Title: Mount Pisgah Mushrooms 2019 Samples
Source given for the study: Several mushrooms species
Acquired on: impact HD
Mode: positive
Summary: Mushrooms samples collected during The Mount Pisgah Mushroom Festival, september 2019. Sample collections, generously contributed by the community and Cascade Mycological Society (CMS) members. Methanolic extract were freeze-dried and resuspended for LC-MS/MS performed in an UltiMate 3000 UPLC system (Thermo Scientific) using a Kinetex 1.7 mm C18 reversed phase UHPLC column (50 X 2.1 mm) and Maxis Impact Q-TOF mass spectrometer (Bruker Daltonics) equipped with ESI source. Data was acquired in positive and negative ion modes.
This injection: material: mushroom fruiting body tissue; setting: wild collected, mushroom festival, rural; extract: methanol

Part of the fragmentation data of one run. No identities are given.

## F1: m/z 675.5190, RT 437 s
675.5186 100; 393.2557 25; 86.0666 13; 394.2562 6; 673.5021 3; 337.2283 3; 133.0625 2; 672.4912 2; 533.4482 2; 151.0854 2

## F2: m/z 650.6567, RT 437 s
86.0659 100; 282.2686 15; 565.5708 10; 299.2962 9; 310.2991 9; 327.3242 8; 393.2548 8; 337.2619 6; 281.2827 5; 566.5736 5

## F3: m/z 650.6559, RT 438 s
86.0657 100; 393.2509 27; 282.2621 12; 394.2616 11; 310.2980 9; 565.5656 8; 327.3215 8; 299.2947 8; 281.2801 7; 566.5679 6

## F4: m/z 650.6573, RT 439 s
86.0657 100; 393.2511 19; 565.5635 16; 327.3238 14; 282.2643 13; 310.2977 9; 299.2918 8; 87.0683 7; 281.2808 4; 394.2556 4

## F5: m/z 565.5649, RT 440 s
282.2655 100; 310.2990 87; 311.3014 32; 86.0656 31; 327.3249 29; 299.2928 28; 281.2804 26; 283.2682 22; 309.3131 21; 565.5635 8

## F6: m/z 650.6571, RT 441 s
86.0662 100; 282.2660 11; 565.5618 10; 310.2989 8; 327.3272 7; 299.2919 6; 87.0689 5; 281.2813 5; 328.3277 3; 566.5652 3

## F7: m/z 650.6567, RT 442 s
86.0660 100; 282.2660 19; 310.2969 13; 565.5650 12; 299.2950 9; 87.0691 8; 309.3170 7; 327.3253 6; 281.2814 6; 566.5666 6

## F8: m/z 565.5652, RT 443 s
310.2977 100; 282.2652 85; 86.0660 21; 327.3256 20; 311.3018 20; 283.2692 17; 299.2923 16; 309.3148 14; 281.2831 12; 565.5659 7

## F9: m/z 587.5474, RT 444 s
587.5469 100; 86.0655 8; 184.8679 1; 558.0140 1; 584.7215 1

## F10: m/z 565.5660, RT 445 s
282.2660 100; 310.2992 100; 86.0657 38; 299.2924 32; 311.3035 27; 309.3136 26; 283.2671 24; 281.2808 22; 327.3255 22; 328.3295 10

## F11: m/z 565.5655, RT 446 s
282.2669 100; 310.2978 97; 86.0655 42; 327.3257 27; 311.3018 26; 299.2919 22; 283.2701 20; 309.3138 14; 281.2823 13; 565.5647 10

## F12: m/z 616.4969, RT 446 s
86.0662 100; 540.0059 51; 477.9900 23; 558.0125 22; 87.0700 16; 393.9614 12; 192.9893 11; 176.0450 10; 455.9785 10; 162.0248 9
